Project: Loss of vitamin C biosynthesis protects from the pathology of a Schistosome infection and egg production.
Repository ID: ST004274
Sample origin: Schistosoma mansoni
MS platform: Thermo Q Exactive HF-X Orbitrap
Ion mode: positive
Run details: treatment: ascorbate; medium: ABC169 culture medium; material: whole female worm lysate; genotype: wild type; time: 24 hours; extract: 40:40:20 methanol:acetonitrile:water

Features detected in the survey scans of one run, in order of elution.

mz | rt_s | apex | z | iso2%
86.060 | 153 | 6.5e5 | - | -
221.034 | 153 | 5.8e5 | - | -
259.282 | 153 | 4.0e5 | - | -
720.552 | 153 | 2.8e5 | - | -
231.143 | 153 | 2.7e5 | - | -
246.133 | 153 | 2.2e5 | - | -
118.103 | 153 | 2.1e5 | - | -
89.079 | 153 | 2.0e5 | - | -
191.102 | 153 | 1.7e5 | - | -
176.139 | 153 | 1.3e5 | - | -
103.956 | 154 | 3.4e5 | - | -
255.158 | 154 | 3.1e5 | - | -
740.520 | 154 | 2.5e5 | - | -
175.107 | 154 | 2.2e5 | - | -
927.677 | 154 | 2.0e5 | - | -
118.111 | 156 | 1.9e6 | - | -
734.567 | 156 | 1.5e6 | - | -
733.555 | 156 | 1.1e6 | - | -
123.052 | 156 | 4.8e5 | - | -
306.080 | 156 | 4.2e5 | - | -
725.528 | 156 | 3.8e5 | - | -
223.032 | 156 | 3.5e5 | - | -
877.663 | 156 | 3.2e5 | - | -
554.440 | 156 | 2.1e5 | - | -
123.047 | 156 | 2.0e5 | - | -
767.540 | 156 | 1.8e5 | - | -
195.137 | 156 | 1.8e5 | - | -
796.618 | 156 | 1.7e5 | - | -
748.609 | 156 | 1.7e5 | - | -
444.221 | 156 | 1.7e5 | - | -
841.646 | 156 | 1.7e5 | - | -
111.091 | 156 | 1.6e5 | - | -
789.618 | 157 | 1.8e6 | - | -
512.414 | 157 | 2.6e5 | - | -
275.038 | 157 | 2.3e5 | - | -
757.555 | 157 | 1.9e5 | - | -
779.605 | 157 | 1.8e5 | - | -
322.846 | 158 | 4.8e5 | - | -
101.060 | 158 | 3.3e5 | - | -
208.169 | 158 | 2.1e5 | - | -
118.098 | 158 | 1.9e5 | - | -
766.572 | 158 | 1.9e5 | - | -
84.044 | 158 | 1.7e5 | - | -
230.139 | 159 | 1.7e6 | - | -
235.912 | 159 | 1.7e6 | - | -
233.914 | 159 | 1.6e6 | - | -
781.619 | 159 | 8.0e5 | - | -
324.845 | 159 | 6.3e5 | - | -
237.911 | 159 | 3.9e5 | - | -
458.346 | 159 | 2.9e5 | - | -
258.278 | 160 | 2.2e6 | - | -
784.579 | 160 | 1.5e6 | - | -
423.429 | 160 | 1.5e6 | 1 | -
729.589 | 160 | 1.3e6 | 1 | -
755.604 | 160 | 1.2e6 | 1 | -
192.159 | 160 | 7.5e5 | - | -
103.955 | 160 | 4.3e5 | - | -
354.284 | 160 | 3.4e5 | - | -
100.112 | 160 | 2.2e5 | - | -
274.237 | 160 | 2.0e5 | - | -
844.489 | 160 | 1.9e5 | - | -
728.577 | 160 | 1.7e5 | - | -
124.112 | 160 | 1.6e5 | - | -
313.320 | 161 | 2.3e6 | 1 | -
252.268 | 161 | 1.9e6 | - | -
120.065 | 161 | 1.9e6 | - | -
608.463 | 161 | 1.8e6 | 1 | -
244.209 | 161 | 1.5e6 | - | -
783.635 | 161 | 1.2e6 | 1 | -
264.268 | 161 | 1.1e6 | - | -
270.315 | 161 | 1.1e6 | - | -
580.432 | 161 | 1.1e6 | - | -
673.525 | 161 | 9.2e5 | 1 | -
757.619 | 161 | 8.9e5 | 1 | -
160.133 | 161 | 8.8e5 | - | -
250.252 | 161 | 6.7e5 | - | -
634.479 | 161 | 4.8e5 | - | -
100.075 | 161 | 3.3e5 | - | -
246.145 | 161 | 3.1e5 | - | -
277.035 | 161 | 3.0e5 | - | -
314.304 | 161 | 2.9e5 | - | -
242.283 | 162 | 2.5e6 | 1 | -
675.542 | 162 | 1.9e6 | 1 | -
399.357 | 162 | 1.3e6 | - | -
606.448 | 162 | 1.3e6 | 1 | -
225.423 | 162 | 9.9e5 | - | -
427.388 | 162 | 5.3e5 | - | -
600.400 | 162 | 4.2e5 | - | -
146.117 | 162 | 3.2e5 | - | -
330.190 | 162 | 3.1e5 | - | -
80.049 | 163 | 2.4e6 | - | -
176.070 | 163 | 2.2e6 | - | -
538.385 | 163 | 2.1e6 | - | -
124.052 | 163 | 2.1e6 | - | -
703.572 | 163 | 2.0e6 | 1 | -
161.092 | 163 | 1.9e6 | - | -
206.138 | 163 | 1.9e6 | - | -
254.247 | 163 | 1.9e6 | - | -
434.337 | 163 | 1.8e6 | 1 | -
272.294 | 163 | 1.7e6 | - | -
